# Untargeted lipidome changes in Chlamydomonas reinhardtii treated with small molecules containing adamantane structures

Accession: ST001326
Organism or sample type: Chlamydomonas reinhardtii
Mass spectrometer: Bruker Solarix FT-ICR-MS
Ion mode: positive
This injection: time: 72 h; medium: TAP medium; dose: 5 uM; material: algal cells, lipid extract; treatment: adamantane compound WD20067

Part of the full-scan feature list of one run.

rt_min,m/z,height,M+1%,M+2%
27.10,183.891,2.3e6,-,-
27.10,735.089,2.1e6,-,-
27.10,736.777,2.1e6,-,-
27.11,869.693,9.9e6,-,-
27.11,736.359,5.1e6,22,-
27.11,735.805,4.0e6,-,-
27.11,910.738,2.8e6,71,-
27.12,735.319,8.6e6,-,-
27.12,819.386,2.1e6,55,-
27.14,183.663,1.1e7,-,-
27.14,760.845,2.1e6,-,-
27.15,1454.810,2.5e6,-,-
27.18,735.234,3.8e6,-,-
27.19,1928.055,4.3e6,-,-
27.19,845.602,3.3e6,-,-
27.19,966.679,2.9e6,-,-
27.20,183.662,1.0e7,-,-
27.20,756.499,7.4e6,49,-
27.20,183.893,7.4e6,-,-
27.20,776.525,3.9e6,48,-
27.20,734.227,3.6e6,-,-
27.21,244.885,1.1e7,-,-
27.21,928.504,6.2e6,58,-
27.21,722.524,3.4e6,55,-
27.21,735.310,3.1e6,-,-
27.21,154.424,2.6e6,-,-
27.22,735.646,7.9e6,-,-
27.22,1457.840,2.1e6,-,-
27.24,409.822,4.1e6,52,-
27.24,818.573,3.2e6,-,-
27.24,896.522,3.0e6,60,-
27.24,396.305,3.0e6,50,-
27.24,367.747,2.4e6,-,-
27.24,1064.744,2.1e6,84,-
27.25,183.643,9.8e6,-,-
27.25,844.642,9.8e6,71,-
27.25,870.519,7.4e6,-,-
27.25,380.295,5.3e6,-,-
27.25,367.233,4.8e6,-,-
27.25,844.511,2.4e6,-,-
27.25,966.610,2.2e6,55,-
27.25,448.361,2.0e6,-,-
27.26,154.426,2.3e6,-,-
27.27,792.629,8.6e6,-,-
27.27,871.530,8.5e6,56,-
27.27,435.367,3.9e6,50,-
27.28,792.504,6.1e6,51,17
27.28,409.805,5.2e6,53,-
27.28,396.290,4.2e6,49,-
27.28,912.743,2.9e6,70,-
27.28,845.532,2.0e6,-,-
27.29,819.531,8.2e6,55,17
27.29,245.204,3.4e6,-,-
27.29,1038.736,2.8e6,-,-
27.30,367.794,6.8e6,-,-
27.30,435.354,5.3e6,55,-
27.30,938.755,4.7e6,72,-
27.30,422.331,2.4e6,52,-
27.30,966.669,2.2e6,-,-
27.31,897.663,7.4e6,-,-
27.31,1038.844,4.2e6,71,34
27.31,1064.859,4.1e6,75,-
27.31,845.588,4.0e6,-,-
27.31,844.578,3.9e6,-,-
27.32,1928.055,4.2e6,-,-
27.32,793.632,3.9e6,-,-
27.32,1659.976,2.8e6,-,-
27.32,1454.834,2.7e6,90,-
27.32,939.699,2.3e6,-,-
27.33,435.337,1.1e7,53,-
27.33,756.556,3.5e6,-,-
27.33,912.687,2.5e6,71,-
27.33,448.844,2.3e6,-,-
27.35,737.586,5.5e6,20,-
27.35,929.595,3.7e6,-,-
27.35,1944.794,2.9e6,-,-
27.35,912.771,2.8e6,-,-
27.35,938.618,2.3e6,67,-
27.36,896.589,6.5e6,62,-
27.36,938.695,3.7e6,-,-
27.36,928.427,2.9e6,-,-
27.37,1936.386,5.7e6,-,-
27.37,938.786,5.4e6,73,-
27.37,448.342,3.7e6,-,-
27.37,734.359,2.9e6,-,-
27.37,1658.973,2.4e6,-,-
27.38,1048.864,7.9e6,75,33
27.38,845.716,3.9e6,-,-
27.39,244.860,1.0e7,-,-
27.39,367.312,5.6e6,-,-
27.39,913.770,2.1e6,-,-
27.39,941.776,2.0e6,-,-
27.40,1048.657,3.0e6,78,35
27.40,748.500,2.6e6,50,-
27.41,183.646,6.1e6,-,-
27.41,1023.855,4.1e6,38,-
27.41,367.810,3.1e6,-,-
27.42,1048.748,3.4e6,76,-
27.42,734.715,2.6e6,-,-
27.42,646.217,2.5e6,-,-
27.43,871.466,3.9e6,-,-
27.43,734.675,3.6e6,-,-
27.43,1022.742,2.8e6,77,-
27.45,871.402,2.4e6,-,-
27.46,1923.915,3.0e6,-,-
27.46,1022.654,2.3e6,-,-
27.47,1022.853,5.5e6,-,-
27.48,722.552,2.8e6,50,-
27.49,1642.987,4.7e6,112,-
27.49,1940.620,4.5e6,-,-
27.49,722.539,2.6e6,-,-
27.50,195.673,2.7e6,-,-
27.51,1936.420,5.8e6,-,-
27.51,1923.946,2.9e6,-,-
27.52,1643.889,2.8e6,-,-
27.53,367.279,1.1e7,-,-
27.56,898.672,1.1e7,59,-
27.56,898.604,6.2e6,59,-
27.57,914.702,4.8e6,-,-
27.57,449.350,3.1e6,63,-
27.58,846.594,8.2e6,55,-
27.58,1928.094,4.1e6,-,-
27.58,722.576,4.0e6,-,-
27.58,941.636,3.4e6,-,-
27.58,367.794,2.9e6,-,-
27.58,914.630,2.6e6,64,-
27.58,423.355,2.5e6,-,-
27.58,710.553,2.3e6,-,-
27.59,899.759,7.6e6,-,-
27.59,914.788,5.1e6,65,33
27.59,423.339,4.7e6,53,-
27.59,436.378,4.5e6,68,-
27.59,823.710,3.4e6,-,-
27.59,880.671,3.0e6,61,-
27.59,846.535,2.7e6,-,-
27.59,470.369,2.6e6,71,-
27.59,290.906,2.4e6,64,-
27.60,880.592,2.4e6,-,-
27.60,1624.979,2.4e6,101,-
27.61,941.773,5.2e6,-,-
27.61,915.704,2.8e6,-,-
27.62,847.659,8.3e6,-,-
27.62,940.709,6.8e6,77,-
27.63,436.362,9.2e6,55,-
27.63,940.634,5.1e6,-,-
27.65,785.688,8.3e6,-,-
27.65,391.307,3.0e6,-,-
27.65,260.929,2.5e6,-,-
27.66,940.804,1.1e7,66,-
27.66,1611.354,4.1e6,98,-
27.66,260.888,3.5e6,-,-
27.66,853.767,2.6e6,-,-
27.66,1664.384,2.1e6,-,-
27.67,392.332,8.4e6,-,-
27.67,788.640,4.6e6,-,-
27.67,1636.855,3.5e6,277,-
27.69,819.637,4.9e6,-,-
27.69,914.764,4.2e6,-,-
27.69,1637.857,3.5e6,68,-
27.69,942.776,3.1e6,-,-
27.70,940.769,8.0e6,-,-
27.70,391.384,6.8e6,34,-
27.70,1553.284,4.7e6,-,-
27.70,872.468,3.4e6,-,-
27.70,260.931,2.4e6,-,-
27.70,1639.081,2.2e6,-,-
27.72,195.928,3.2e6,-,-
27.73,824.751,1.0e7,-,-
27.73,260.894,7.7e6,-,-
27.73,823.729,7.1e6,-,-
27.73,195.678,4.9e6,-,-
27.73,425.872,4.9e6,-,-
27.73,260.888,3.7e6,-,-
27.73,787.658,3.5e6,48,-
27.73,1590.373,3.4e6,-,-
27.73,786.694,2.6e6,-,-
27.73,283.579,2.3e6,-,-
27.75,850.568,1.1e7,59,21
27.75,260.900,7.2e6,-,-
27.75,773.686,4.7e6,102,-
27.75,261.240,3.9e6,-,-
27.75,810.709,2.7e6,-,-
27.75,425.338,2.1e6,61,-
27.75,850.903,2.1e6,56,-
27.75,283.586,2.0e6,55,-
27.76,852.746,1.1e7,-,-
27.76,1932.250,5.2e6,-,-
27.76,871.522,4.1e6,-,-
27.76,261.262,2.7e6,-,-
27.76,261.252,2.6e6,-,-
27.76,773.803,2.5e6,108,-
27.77,824.678,1.1e7,53,15
27.77,823.656,6.9e6,-,-
27.77,825.754,5.5e6,-,-
27.77,260.913,4.8e6,40,-
27.77,1552.276,4.3e6,-,-
27.77,823.598,3.4e6,47,-
27.77,787.593,3.2e6,57,-
27.77,773.579,2.8e6,108,-
27.77,1554.288,2.7e6,42,-
27.77,412.349,2.6e6,57,-
27.77,1588.355,2.3e6,-,-
27.77,1445.096,2.2e6,91,-
27.78,425.371,9.5e6,14,-
27.78,260.905,9.4e6,54,-
27.78,783.487,8.1e6,-,-
27.78,195.924,5.1e6,-,-
27.78,195.929,5.0e6,-,-
27.78,710.521,4.7e6,43,-
27.78,824.619,4.7e6,56,-
27.78,195.691,4.4e6,-,-
27.78,392.346,4.0e6,-,-
27.78,195.697,3.1e6,-,-
27.78,853.696,2.6e6,-,-
27.79,195.679,6.5e6,-,-
27.79,261.229,5.0e6,-,-
27.79,846.720,4.3e6,-,-
27.79,1589.366,4.2e6,-,-
27.79,261.234,4.2e6,-,-
27.79,261.223,2.6e6,-,-
27.79,774.150,2.2e6,-,-
27.80,787.635,5.8e6,-,-
27.80,810.734,2.2e6,-,-
27.81,391.358,8.6e6,-,-
27.82,391.401,8.2e6,-,-
27.82,788.638,5.2e6,-,-
27.82,260.935,2.4e6,-,-
27.82,195.683,2.0e6,-,-
27.83,823.704,5.2e6,-,-
27.83,1644.480,3.3e6,94,51
27.83,1645.743,2.6e6,-,-
27.84,824.728,9.1e6,56,-
27.84,1613.364,4.8e6,107,78
27.86,749.564,2.5e6,-,-
27.87,1644.889,5.9e6,97,56
27.87,1639.273,3.4e6,95,81
27.87,1683.867,2.4e6,-,-
27.88,1645.004,1.1e7,107,-
27.88,1640.391,5.3e6,70,-
27.88,874.554,5.1e6,56,-
27.88,942.779,4.3e6,63,-
27.88,822.707,3.2e6,-,-
27.88,848.555,3.0e6,-,-
27.89,1456.850,7.3e6,-,-
27.89,763.544,2.6e6,-,-
27.89,368.300,2.0e6,51,-
27.90,900.684,6.5e6,-,-
27.90,367.285,5.1e6,45,-
27.90,942.720,4.4e6,73,-
27.90,871.543,4.4e6,-,-
27.90,942.648,3.4e6,62,-
27.90,774.538,3.2e6,47,-
27.90,794.640,2.6e6,-,-
27.90,1028.842,2.3e6,70,-
27.90,646.492,2.3e6,-,-
27.91,437.352,1.1e7,54,-
27.91,942.816,8.4e6,69,-
27.91,916.801,7.4e6,71,-
27.91,1627.993,7.1e6,50,19
27.91,437.368,5.4e6,55,-
27.91,1928.088,4.3e6,-,-
27.91,1654.976,3.3e6,110,-
27.91,424.362,3.1e6,57,-
27.91,450.357,2.1e6,66,-
27.92,900.619,4.0e6,67,-
27.92,437.386,3.4e6,55,-
27.92,916.644,3.0e6,66,-
27.93,900.770,9.7e6,59,-
27.93,424.347,6.6e6,59,-
27.93,1456.756,5.4e6,88,-
27.93,916.712,4.4e6,77,-
27.93,822.731,3.8e6,-,-
27.93,916.766,3.4e6,-,-
27.93,709.627,2.9e6,-,-
27.93,890.785,2.5e6,66,-
27.94,774.603,7.4e6,43,16
27.94,1626.988,7.3e6,-,-
27.94,1457.854,6.1e6,-,-
27.94,901.687,4.5e6,-,-
27.94,1923.937,2.8e6,-,-
27.94,1666.965,2.5e6,132,90
27.97,760.531,8.2e6,52,-
27.99,1936.420,5.7e6,-,-
27.99,1626.870,3.8e6,120,62
27.99,1944.826,2.9e6,-,-
28.00,748.531,6.9e6,58,-
28.00,1654.936,3.8e6,-,-
28.00,796.696,2.7e6,-,-
28.01,774.546,6.6e6,49,17
28.01,775.584,4.9e6,-,-
28.02,737.421,2.1e6,-,-
28.03,1458.862,6.4e6,-,-
28.03,1653.928,3.7e6,-,-
28.04,760.566,9.6e6,-,-
28.04,748.592,8.9e6,-,-
28.04,775.492,2.3e6,-,-
28.06,1459.775,3.5e6,-,-
28.06,646.066,2.4e6,-,-
28.07,748.484,6.4e6,49,-
28.07,1655.943,5.4e6,-,-
28.08,749.571,5.9e6,-,-
28.08,774.539,5.6e6,51,-
28.08,1459.868,4.4e6,-,-
28.08,795.591,2.7e6,-,-
28.08,387.280,2.1e6,59,-
28.09,1932.245,5.2e6,-,-
28.10,749.594,4.7e6,27,-
28.10,774.489,4.2e6,-,-
28.12,1940.614,4.6e6,-,-
28.13,735.525,7.2e6,-,-
28.13,374.274,3.2e6,-,-
28.13,1460.870,2.3e6,-,-
28.13,918.760,2.3e6,-,-
28.14,367.281,2.5e6,-,-
28.14,245.539,2.3e6,-,-
28.16,1004.651,5.0e6,79,-
28.16,1004.775,3.9e6,-,-
28.16,944.783,3.1e6,59,-
28.16,810.715,2.9e6,-,-
28.16,930.552,2.4e6,-,-
28.17,774.581,1.0e7,-,-
28.17,944.738,2.4e6,-,-
28.17,368.263,2.2e6,-,-
28.18,980.836,3.7e6,-,-
28.18,712.560,3.6e6,-,-
28.18,438.392,2.9e6,62,-
28.19,1004.737,6.8e6,87,-
28.19,852.763,5.5e6,25,-
28.19,902.782,3.9e6,63,-
28.19,902.699,2.9e6,66,-
28.19,368.817,2.6e6,-,-
28.19,425.385,2.5e6,58,-
28.19,489.380,2.5e6,68,-
28.19,502.385,2.4e6,81,-
28.20,918.816,5.0e6,70,28
28.20,918.730,3.7e6,68,-
28.20,736.691,3.5e6,-,-
28.20,918.658,2.4e6,68,-
28.21,438.360,9.0e6,61,-
28.21,1657.995,7.2e6,59,-
28.21,978.727,7.0e6,73,27
28.21,978.647,5.3e6,71,29
28.21,438.377,4.4e6,62,-
28.22,425.354,9.2e6,56,-
28.22,368.796,8.2e6,-,-
28.22,944.830,5.2e6,56,26
28.22,646.131,2.9e6,-,-
28.23,851.626,9.4e6,-,-
28.23,930.604,4.4e6,-,-
28.23,184.146,4.1e6,-,-
28.23,355.293,3.1e6,46,-
28.23,736.739,2.2e6,-,-
28.24,1656.993,6.8e6,-,-
28.24,850.564,6.1e6,58,-
28.24,876.567,5.7e6,60,-
28.24,425.370,4.8e6,57,-
28.26,1936.424,5.8e6,-,-
28.27,902.761,3.5e6,60,-
28.28,852.746,6.2e6,-,-
28.28,1932.226,5.1e6,-,-
28.29,184.147,4.9e6,-,-
28.30,795.543,3.0e6,-,-
28.30,254.195,2.8e6,46,-
28.31,824.678,3.4e6,62,-
28.31,737.698,3.2e6,-,-
28.31,425.383,2.7e6,57,-
28.32,824.726,5.3e6,64,-
28.32,245.557,4.3e6,-,-
28.32,871.517,3.5e6,60,-
28.32,872.521,2.1e6,-,-
28.33,381.805,3.9e6,27,-
28.33,762.720,2.5e6,-,-
28.34,820.631,4.8e6,-,-
28.34,710.642,3.3e6,48,-
28.34,768.603,3.2e6,55,-
28.34,1923.929,2.9e6,-,-
28.34,355.789,2.3e6,-,-
28.34,236.853,2.3e6,-,-
28.35,736.749,4.3e6,-,-
28.35,245.876,2.7e6,-,-
28.37,254.207,2.6e6,-,-
28.37,758.573,2.4e6,53,-
28.38,737.661,5.8e6,29,-
28.39,764.615,5.8e6,28,-
28.39,820.587,3.5e6,-,-
28.39,236.864,2.3e6,-,-
28.40,254.201,5.5e6,-,-
28.40,355.257,3.5e6,49,-
28.41,795.643,8.5e6,45,-
28.41,381.303,7.9e6,-,-
28.41,847.662,5.8e6,-,-
28.41,236.858,4.7e6,40,-
28.42,184.146,9.2e6,-,-
28.42,368.244,6.2e6,-,-
28.42,184.141,3.2e6,-,-
28.42,184.405,3.1e6,-,-
28.42,153.982,3.1e6,-,-
28.42,737.771,2.6e6,-,-
28.44,768.569,2.7e6,-,-
28.44,254.535,2.5e6,-,-
